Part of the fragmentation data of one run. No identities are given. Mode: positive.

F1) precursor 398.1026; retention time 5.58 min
strong (>30%): 240.0700 258.0817 276.0920 280.0649 298.0761 316.0863 334.0969
medium (5-30%): 268.0985 317.0888 335.1019

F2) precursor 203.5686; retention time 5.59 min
strong (>30%): 184.1127
medium (5-30%): 56.9672 84.9965 101.9489 185.1138 196.1103

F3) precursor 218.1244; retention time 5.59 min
strong (>30%): 162.0919 184.1140 188.1084
medium (5-30%): 144.0828 147.0687 160.0768 172.1129 189.1145 190.0859 212.1086

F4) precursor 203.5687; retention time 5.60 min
strong (>30%): 82.9820 84.9960 104.9843 118.9492 118.9991 134.9820 156.0802

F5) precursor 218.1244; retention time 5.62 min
strong (>30%): 162.0928 184.1142 188.1079 190.0879
medium (5-30%): 115.0547 132.0804 144.0785 157.0854 189.1152 212.1067

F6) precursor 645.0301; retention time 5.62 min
strong (>30%): 336.1231
medium (5-30%): 334.1041 381.9845 455.2241
weak (<5%): 366.8554 428.3718

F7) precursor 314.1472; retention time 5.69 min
strong (>30%): 212.1072 268.0986
medium (5-30%): 84.9595 162.9205 182.0978 183.1023 184.1152 266.0848 267.0799 269.1007

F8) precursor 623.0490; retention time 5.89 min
strong (>30%): 477.9900 540.0060 558.0180
medium (5-30%): 331.9535 393.9729 413.9768 415.9764 455.9869 475.9943 541.0105

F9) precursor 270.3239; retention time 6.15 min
strong (>30%): 186.2235
medium (5-30%): 85.1035 102.1281 107.8568 114.1278 184.2052 185.2130 187.2279

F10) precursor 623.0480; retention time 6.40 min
strong (>30%): 477.9900 540.0062 558.0175
medium (5-30%): 331.9549 393.9718 413.9796 415.9755 455.9874 475.9926 541.0049

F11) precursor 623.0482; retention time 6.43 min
strong (>30%): 477.9893 540.0070
medium (5-30%): 331.9565 393.9705 413.9785 415.9752 455.9879 475.9935 541.0080 558.0154

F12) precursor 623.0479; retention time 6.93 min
strong (>30%): 477.9911 540.0077 558.0147
medium (5-30%): 351.9630 393.9722 413.9797 415.9725 455.9884 475.9935 541.0156

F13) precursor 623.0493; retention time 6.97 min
strong (>30%): 477.9902 540.0065
medium (5-30%): 393.9688 413.9788 415.9712 455.9887 457.9842 475.9964 541.0142 558.0162

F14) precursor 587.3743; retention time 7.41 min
strong (>30%): 177.1287 207.1021 263.1662
medium (5-30%): 87.0449 121.0697 163.0739 178.1335 208.1055 219.1399 264.1675

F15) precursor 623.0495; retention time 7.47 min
strong (>30%): 477.9892 540.0053 558.0179
medium (5-30%): 331.9555 393.9724 413.9736 415.9738 455.9881 475.9967 541.0045

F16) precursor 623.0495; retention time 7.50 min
strong (>30%): 477.9901 540.0070 558.0162
medium (5-30%): 331.9547 393.9714 413.9784 415.9729 455.9866 475.9968 541.0100

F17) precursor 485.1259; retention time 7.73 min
strong (>30%): 217.2362 251.0988

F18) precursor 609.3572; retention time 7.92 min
strong (>30%): 102.0700 133.0861 263.1459 607.3291
medium (5-30%): 148.0375 200.9507 232.1293 458.5174

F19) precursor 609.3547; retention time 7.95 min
strong (>30%): 133.0853 607.3296

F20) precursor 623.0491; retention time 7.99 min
strong (>30%): 540.0070
medium (5-30%): 351.9593 393.9714 413.9786 415.9729 455.9859 475.9940 477.9940 541.0098 558.0199

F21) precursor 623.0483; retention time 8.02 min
strong (>30%): 540.0068
medium (5-30%): 331.9539 393.9712 413.9784 415.9736 455.9868 457.9869 475.9958 477.9886 558.0146

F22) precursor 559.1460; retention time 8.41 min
strong (>30%): 223.0635 225.0471 268.9941 283.0521 287.0097 295.1222 301.0598 356.0674

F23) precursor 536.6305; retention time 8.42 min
strong (>30%): 73.0471 223.0635 267.0009 281.0519 285.0082 355.0711 356.0721
medium (5-30%): 207.0339 286.0088 299.0604

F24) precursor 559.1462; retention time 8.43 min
strong (>30%): 73.0479 209.0298 223.0635 224.0672 225.0633 227.0383 283.0533 301.0598 358.0743 557.3002

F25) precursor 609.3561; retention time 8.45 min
strong (>30%): 121.0347 124.0789 133.0856 200.9559 283.2620 299.1323 574.2838 605.8289 607.3306

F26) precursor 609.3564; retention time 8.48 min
strong (>30%): 133.0856 607.1744 607.3237
medium (5-30%): 132.9839 177.1112 203.9963 267.1201 283.2682

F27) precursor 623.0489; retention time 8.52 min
strong (>30%): 477.9894 540.0049 558.0175
medium (5-30%): 351.9602 393.9702 413.9782 415.9726 455.9844 475.9951 541.0060

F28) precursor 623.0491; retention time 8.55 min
strong (>30%): 477.9906 540.0056
medium (5-30%): 331.9574 393.9701 413.9736 415.9725 455.9889 475.9916 541.0059 558.0170

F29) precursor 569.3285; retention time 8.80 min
strong (>30%): 567.3021

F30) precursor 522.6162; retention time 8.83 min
strong (>30%): 210.1826 519.3703 520.2834

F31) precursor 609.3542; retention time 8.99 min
strong (>30%): 223.0632 355.0709
medium (5-30%): 73.0467 267.0006 285.0086 299.0642 356.0715 359.0286 371.0964 607.3145

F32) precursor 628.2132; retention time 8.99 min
strong (>30%): 223.0639 299.0625 355.0690
medium (5-30%): 73.0471 225.0441 266.9966 356.0705 357.0697 359.0279 371.1018

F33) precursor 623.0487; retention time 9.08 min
strong (>30%): 477.9912 540.0050 558.0121
medium (5-30%): 331.9539 393.9695 413.9790 415.9735 455.9859 475.9960 541.0112

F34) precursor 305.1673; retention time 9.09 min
strong (>30%): 121.0137 135.1180 153.0020 245.0623 303.1445

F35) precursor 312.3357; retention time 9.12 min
strong (>30%): 71.0843 88.0766 97.0634 97.1029 102.0921 219.8759

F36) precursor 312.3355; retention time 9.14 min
strong (>30%): 88.0764 102.0905 116.1066
medium (5-30%): 86.0582 95.0848 100.0747 121.1041 130.1232 161.0965 172.1657

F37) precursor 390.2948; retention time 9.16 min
strong (>30%): 80.9478 205.8854 223.0688 331.1818

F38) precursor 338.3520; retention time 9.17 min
strong (>30%): 69.0699 81.0700 83.0856 93.0700 95.0853 97.1018 100.0761 107.0855 121.1009 135.1163

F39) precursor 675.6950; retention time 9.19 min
strong (>30%): 338.3412
medium (5-30%): 303.3040 321.3143 322.3190 339.3440
weak (<5%): 83.0854 97.1012 135.1166 304.3085 340.3477

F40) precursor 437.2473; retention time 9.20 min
strong (>30%): 90.9776 155.9954 181.0558 184.8874 389.2475 408.2609 409.2614 410.2631

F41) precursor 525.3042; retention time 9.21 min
strong (>30%): 522.5963 523.6011
medium (5-30%): 179.0686 184.8923 207.1366 357.3105 357.8182 391.2153 523.2662 523.3409

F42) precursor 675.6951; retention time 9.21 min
strong (>30%): 338.3409
medium (5-30%): 97.1019 111.1171 135.1161 149.1327 303.3039 321.3156 339.3451
weak (<5%): 109.1019 114.0912

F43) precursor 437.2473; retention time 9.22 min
strong (>30%): 123.0418 184.0037 188.0218 390.2494 409.2713 435.2280

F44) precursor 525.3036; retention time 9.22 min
strong (>30%): 522.5950 523.2632 523.5968
medium (5-30%): 91.0548 239.0971 279.1218 282.0109 398.3931 494.2713 523.7741

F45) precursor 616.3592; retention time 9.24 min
strong (>30%): 613.3363
medium (5-30%): 133.0901 160.9595 188.1015 288.1482 582.8162 614.3430

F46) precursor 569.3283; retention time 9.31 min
strong (>30%): 80.9471 89.0601 117.9577 346.7904 355.0660 512.6127 538.2941 566.2958 567.3006

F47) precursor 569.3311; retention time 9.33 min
strong (>30%): 567.2943
medium (5-30%): 69.0708 139.1101 184.8905 190.8995 355.0739

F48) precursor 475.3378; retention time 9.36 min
strong (>30%): 137.0039 184.8890 251.0459 258.0751 307.1095 363.1674 392.2597 472.2555 472.7557

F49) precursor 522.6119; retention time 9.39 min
strong (>30%): 184.8912 190.8961 339.1797 479.3727 507.4142 519.2464

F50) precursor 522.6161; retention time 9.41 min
strong (>30%): 101.0714 221.1131 433.2118 507.4176 508.4107 520.2621

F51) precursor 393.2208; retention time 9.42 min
strong (>30%): 80.9474 184.8895 333.1571 391.2052
medium (5-30%): 265.1003

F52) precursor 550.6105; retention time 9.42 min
strong (>30%): 550.6176
medium (5-30%): 488.3687 548.6213

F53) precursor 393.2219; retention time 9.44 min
strong (>30%): 391.2071
medium (5-30%): 132.9816 135.9951 149.0224 151.1527 170.0410 219.0998 260.9601 346.2499

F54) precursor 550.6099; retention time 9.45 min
strong (>30%): 64.9769 165.0928 179.1068 184.8875 277.1458 282.2807 323.1769 547.3441 548.6104

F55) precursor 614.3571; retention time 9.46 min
strong (>30%): 611.3385
medium (5-30%): 89.0599 261.1506 556.6230 582.8255 612.3223

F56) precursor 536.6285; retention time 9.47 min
strong (>30%): 80.9496 133.0845 223.0617 225.0477 256.2627 282.2823 323.1483 433.3160 481.2647 498.2900

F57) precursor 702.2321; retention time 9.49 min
strong (>30%): 223.0630 299.0638 355.0691 371.1008
medium (5-30%): 281.0486 341.0129 356.0681 359.0251 372.0971 429.0864

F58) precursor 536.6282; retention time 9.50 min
strong (>30%): 137.0968 184.8927 237.1045 255.2934 256.2624 282.2772 284.3221 299.0629 299.3076 481.2569

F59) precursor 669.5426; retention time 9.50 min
strong (>30%): 225.0432 239.0962 339.2256 341.0190 355.0698 359.0297 429.0858 507.4158 508.4182
medium (5-30%): 221.0853

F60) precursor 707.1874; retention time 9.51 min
strong (>30%): 188.1039 223.0645 281.0494 287.0086 355.0668 356.0722 357.0694 358.0704 359.0273 432.0967

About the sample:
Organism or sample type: Homo sapiens
MS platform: maXis
Material: standard mix
Run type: standard
Dataset: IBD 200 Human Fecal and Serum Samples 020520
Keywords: human, fecal, IBD
Accession: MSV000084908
